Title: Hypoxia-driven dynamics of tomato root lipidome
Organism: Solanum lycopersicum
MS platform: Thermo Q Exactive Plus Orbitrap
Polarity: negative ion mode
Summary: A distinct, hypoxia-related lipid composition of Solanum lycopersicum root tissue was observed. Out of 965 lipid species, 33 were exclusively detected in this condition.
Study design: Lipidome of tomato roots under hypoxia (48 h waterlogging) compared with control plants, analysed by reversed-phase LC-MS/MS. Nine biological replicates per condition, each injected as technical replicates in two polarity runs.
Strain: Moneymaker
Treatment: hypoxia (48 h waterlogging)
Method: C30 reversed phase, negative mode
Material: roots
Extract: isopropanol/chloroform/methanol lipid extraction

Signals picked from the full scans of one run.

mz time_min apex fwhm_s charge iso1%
158.9816 6.66 2.0e5 29 - -
483.1959 6.66 7.7e4 33 - -
375.8917 6.66 5.5e4 38 - -
468.1434 6.69 7.5e4 21 - -
121.0281 6.72 2.1e5 60 - -
248.9603 6.72 2.1e5 26 - -
112.9460 6.72 1.3e5 36 - -
357.1561 6.72 5.9e4 16 - -
130.9277 6.74 4.0e5 10 - -
115.8789 6.74 1.7e5 13 - -
116.8863 6.74 8.3e4 40 - -
629.1269 6.74 6.3e4 86 - -
112.9448 6.77 1.4e5 13 - -
114.9885 6.77 1.2e5 52 - -
471.3118 6.77 7.5e4 13 - -
485.3486 6.80 3.7e5 24 1 26
158.9099 6.80 2.2e5 11 - -
157.0496 6.80 1.1e5 314 - -
512.1390 6.80 6.3e4 17 - -
165.0399 6.80 6.1e4 16 - -
187.8881 6.80 5.9e4 37 - -
527.0005 6.80 5.6e4 17 - -
255.2330 6.82 6.1e5 18 1 13
514.1331 6.82 5.9e5 17 1 44
301.2386 6.82 3.6e5 10 1 23
353.1639 6.82 2.2e5 17 1 18
398.1616 6.82 1.3e5 19 - -
610.3908 6.82 1.3e5 8 1 51
243.0518 6.82 1.2e5 8 - -
371.1532 6.82 1.2e5 17 - -
176.9124 6.82 1.2e5 21 - -
387.2478 6.82 8.9e4 16 - -
402.1611 6.82 8.7e4 18 - -
643.1790 6.82 8.0e4 29 - -
162.9302 6.82 8.0e4 19 - -
332.8267 6.82 7.2e4 57 - -
644.1811 6.82 7.1e4 18 - -
384.1612 6.82 7.0e4 21 - -
201.9403 6.82 5.7e4 29 - -
390.1273 6.82 5.5e4 18 - -
